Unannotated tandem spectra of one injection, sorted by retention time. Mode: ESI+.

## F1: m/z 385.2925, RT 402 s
119.076 69
135.101 52
149.060 114
163.148 75
167.081 57
246.992 59
327.233 67
328.162 55
329.120 53
385.291 999

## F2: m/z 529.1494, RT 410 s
413.100 428
414.106 102
439.116 117
441.097 184
457.126 898
458.130 245
467.113 118
485.121 999
486.125 320
529.148 930

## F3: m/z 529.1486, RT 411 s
413.102 437
414.104 81
439.117 141
441.095 203
457.128 930
458.131 288
467.111 139
485.123 999
486.127 289
529.149 857

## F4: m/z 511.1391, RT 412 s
423.086 999
424.091 260
425.093 61
467.111 769
468.115 313
469.120 62
508.583 223
509.278 62
509.586 88
511.139 209

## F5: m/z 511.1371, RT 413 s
423.085 999
424.090 225
425.098 66
467.111 892
468.114 264
469.119 38
508.582 142
509.580 62
511.139 156

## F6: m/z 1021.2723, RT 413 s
467.112 261
468.115 114
509.123 40
511.138 999
512.141 350
513.147 47

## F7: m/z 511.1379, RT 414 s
95.086 45
129.069 46
423.084 999
424.089 347
425.094 88
467.113 865
468.114 290
508.580 553
509.584 240
511.133 121

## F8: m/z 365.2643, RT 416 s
133.064 64
177.013 72
189.124 63
212.155 71
232.032 64
235.128 999
236.131 187
243.193 70
324.286 174
363.180 95

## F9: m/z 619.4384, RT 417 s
331.952 96
393.969 167
413.975 119
415.969 139
455.986 165
475.992 204
477.988 368
540.004 903
558.015 304
619.438 999

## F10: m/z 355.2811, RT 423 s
100.114 37
296.331 642
297.334 190
338.378 999
339.379 184
355.281 596

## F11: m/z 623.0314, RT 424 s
331.953 123
393.970 194
413.976 160
415.972 137
455.986 205
475.993 217
477.989 368
540.006 999
558.016 331
623.032 902

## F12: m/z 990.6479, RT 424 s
512.133 18
517.328 14
519.259 100
531.278 23
744.507 79
745.503 27
930.652 17
931.635 17
988.627 14
990.649 999

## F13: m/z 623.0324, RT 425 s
393.969 228
413.975 142
415.973 147
455.986 200
475.993 246
477.989 379
540.006 999
541.009 117
558.015 344
623.032 865

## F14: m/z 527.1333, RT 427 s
411.087 105
423.082 91
439.078 282
440.086 112
441.095 89
457.124 100
483.106 999
484.110 267
485.117 140
527.128 320

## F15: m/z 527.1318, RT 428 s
411.087 189
413.098 98
422.083 59
439.086 251
440.082 136
457.125 64
483.105 999
484.108 373
485.120 151
527.133 281

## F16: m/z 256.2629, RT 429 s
102.094 114
107.089 41
116.109 95
130.124 34
149.093 27
172.168 59
175.120 25
212.231 27
238.256 27
256.262 999

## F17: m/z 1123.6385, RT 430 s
207.097 126
305.134 149
337.163 131
555.312 114
589.337 215
657.373 135
726.446 112
885.539 122
1121.622 227
1123.644 999

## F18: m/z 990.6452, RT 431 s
113.100 39
129.071 27
142.106 30
195.104 27
269.120 34
366.221 28
437.287 31
531.293 59
744.507 52
990.650 999

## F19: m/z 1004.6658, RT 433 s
317.204 5
758.518 84
759.518 24
760.515 9
944.638 10
945.651 8
1002.651 19
1004.668 999

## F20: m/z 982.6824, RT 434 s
213.198 145
255.173 214
270.218 237
340.257 426
368.253 999
369.255 223
467.325 819
468.331 268
524.344 519
637.430 142

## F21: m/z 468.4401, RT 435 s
102.092 104
123.118 55
311.293 842
312.296 159
328.321 95
329.319 53
368.352 999
369.357 285
412.380 50
468.444 327

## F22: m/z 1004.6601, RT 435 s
95.088 75
182.061 94
184.072 82
245.146 75
265.110 83
519.270 77
657.358 78
758.525 121
1002.658 146
1004.667 999

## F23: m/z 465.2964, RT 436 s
102.093 57
128.113 43
147.116 56
161.126 46
212.238 36
218.192 40
311.297 230
328.321 72
368.349 345
465.298 999

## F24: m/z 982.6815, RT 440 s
255.169 266
270.216 214
340.257 258
346.258 149
368.254 999
369.258 176
467.323 618
468.327 252
524.345 474
525.348 154

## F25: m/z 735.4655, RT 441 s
263.126 714
335.218 735
407.240 746
423.234 997
435.233 567
447.236 605
487.267 700
557.345 622
575.355 999
647.375 726

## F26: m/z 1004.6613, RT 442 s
139.109 38
193.123 32
207.092 36
257.229 33
277.218 36
322.134 36
576.371 36
758.522 75
759.513 48
1004.664 999

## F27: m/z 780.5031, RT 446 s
184.073 652
239.238 327
313.275 999
314.275 249
467.372 412
479.370 820
480.376 261
493.391 297
571.471 632
572.478 247

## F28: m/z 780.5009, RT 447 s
109.103 225
184.072 999
239.238 350
313.274 854
314.277 224
467.370 392
479.377 770
480.377 280
493.392 343
571.475 739

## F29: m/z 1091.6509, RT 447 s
333.206 221
477.251 186
589.344 227
627.347 208
739.434 198
933.552 481
934.578 252
1057.654 247
1089.641 279
1091.657 999

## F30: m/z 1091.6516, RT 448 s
333.201 228
589.327 228
627.342 233
666.646 345
715.433 260
933.560 577
1045.606 225
1058.648 239
1089.620 253
1091.654 999

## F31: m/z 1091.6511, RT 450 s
587.336 268
589.322 322
613.338 345
933.547 659
934.552 283
1045.586 278
1057.628 277
1057.667 318
1089.632 758
1091.650 999

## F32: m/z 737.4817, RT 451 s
207.101 663
211.053 339
223.129 419
236.151 435
333.201 412
423.236 541
474.375 999
475.276 376
498.380 329
577.366 649

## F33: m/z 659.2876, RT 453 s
125.098 42
165.133 27
195.092 30
207.096 48
215.154 30
217.159 32
331.218 28
333.130 30
637.287 31
659.288 999

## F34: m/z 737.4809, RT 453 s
207.099 658
223.132 659
335.148 582
349.160 468
423.235 999
474.376 716
573.338 466
577.372 553
607.347 556
737.487 815

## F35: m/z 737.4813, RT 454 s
207.098 409
223.132 435
263.123 534
335.146 451
423.236 702
447.241 407
573.336 430
577.368 605
607.351 455
737.482 999

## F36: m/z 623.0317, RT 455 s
393.968 237
413.975 156
415.973 142
455.986 234
475.992 229
477.988 382
540.005 969
541.007 136
558.014 318
623.032 999

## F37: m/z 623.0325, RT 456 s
331.954 133
393.969 241
413.976 131
415.972 170
455.987 240
475.994 233
477.988 429
540.006 999
558.018 351
623.033 894

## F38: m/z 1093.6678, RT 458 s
333.202 75
603.346 62
715.441 61
899.552 72
933.560 158
934.565 81
947.580 91
1005.585 74
1091.649 95
1093.669 999

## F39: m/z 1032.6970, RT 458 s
109.067 16
147.118 19
260.179 17
331.202 22
491.242 16
653.367 18
758.516 67
759.520 51
1030.672 17
1032.698 999

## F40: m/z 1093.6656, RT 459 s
333.204 66
627.353 55
933.557 197
934.561 101
947.567 80
1005.577 93
1006.587 61
1059.663 66
1091.649 122
1093.665 999

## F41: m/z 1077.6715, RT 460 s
589.338 77
615.349 77
771.461 102
917.559 232
918.570 126
989.590 87
1073.636 85
1074.628 74
1075.652 242
1077.671 999

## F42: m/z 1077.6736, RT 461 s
461.246 85
603.354 121
883.562 98
917.563 260
918.565 124
987.571 129
989.584 178
1074.651 107
1075.660 357
1077.673 999

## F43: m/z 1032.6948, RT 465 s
153.092 37
175.109 37
207.101 30
259.169 54
463.276 31
592.672 31
758.525 57
759.530 36
812.478 30
1032.692 999

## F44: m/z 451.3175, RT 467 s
125.135 30
207.138 27
228.276 23
239.106 22
277.146 25
284.339 42
301.106 24
311.297 28
449.295 33
451.315 999

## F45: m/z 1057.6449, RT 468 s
389.230 374
589.334 368
629.363 624
653.357 389
683.442 359
723.419 360
741.457 747
899.551 629
900.556 364
1057.651 999

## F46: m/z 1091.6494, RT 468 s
331.186 235
405.224 295
449.249 228
589.334 281
601.354 232
615.345 269
629.367 251
761.436 256
1089.634 457
1091.651 999

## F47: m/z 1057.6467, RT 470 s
223.095 342
589.336 578
613.357 399
629.374 386
723.456 384
741.445 366
899.556 645
900.553 372
901.562 342
1057.648 999

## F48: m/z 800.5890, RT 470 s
236.149 751
474.378 999
475.381 380
628.479 173
640.476 498
641.484 264
654.494 224
732.577 247
748.572 393
749.576 225

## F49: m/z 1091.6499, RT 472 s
587.349 256
589.336 250
601.339 248
615.347 248
741.449 257
761.446 289
801.488 337
933.559 331
1089.650 257
1091.648 999

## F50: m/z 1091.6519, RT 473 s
587.357 213
589.327 201
601.343 196
603.350 194
615.372 200
629.368 210
801.462 198
889.559 220
933.556 331
1091.657 999

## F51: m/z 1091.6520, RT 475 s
207.099 320
519.255 235
531.321 218
577.336 235
589.334 302
603.344 213
629.357 216
673.374 212
755.466 241
1091.648 999

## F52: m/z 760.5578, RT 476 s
138.093 50
184.073 999
185.074 102
261.219 38
272.256 111
273.219 49
274.252 58
275.235 49
290.246 43
291.251 49

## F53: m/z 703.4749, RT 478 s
247.130 377
303.156 443
335.218 544
391.245 312
463.268 493
486.292 324
527.299 999
597.377 558
615.386 979
616.391 427

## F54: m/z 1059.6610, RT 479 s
429.226 205
589.342 220
629.359 233
643.385 247
741.451 268
755.479 231
813.478 282
901.570 385
971.571 326
1059.666 999

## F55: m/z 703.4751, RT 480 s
211.056 448
223.132 564
335.220 571
391.241 468
463.266 807
487.269 639
502.366 447
527.298 758
597.379 556
615.385 999

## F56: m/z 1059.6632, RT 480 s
333.200 281
589.331 314
599.360 276
739.472 231
741.444 275
813.469 301
901.568 481
1013.628 349
1025.643 269
1059.663 999

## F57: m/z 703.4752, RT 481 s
207.098 245
263.125 343
335.147 203
335.219 246
463.264 278
487.267 999
488.271 310
557.342 304
575.353 486
615.388 224

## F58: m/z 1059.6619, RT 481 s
589.330 274
601.339 242
629.362 211
901.564 282
902.564 243
972.572 198
1013.634 207
1025.656 239
1026.661 205
1059.661 999

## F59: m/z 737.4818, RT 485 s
211.059 87
236.149 155
423.236 118
435.236 999
436.239 275
474.384 134
498.378 121
547.361 175
565.372 185
566.362 102

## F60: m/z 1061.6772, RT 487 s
333.203 109
629.367 109
813.481 114
901.565 126
903.573 121
973.590 721
974.592 421
975.595 156
1059.666 161
1061.674 999

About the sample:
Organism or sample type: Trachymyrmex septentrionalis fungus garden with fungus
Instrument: maXis
Extract: dichloromethane-methanol 2:1
Strain: JKS1884
Material: fungus garden
Method: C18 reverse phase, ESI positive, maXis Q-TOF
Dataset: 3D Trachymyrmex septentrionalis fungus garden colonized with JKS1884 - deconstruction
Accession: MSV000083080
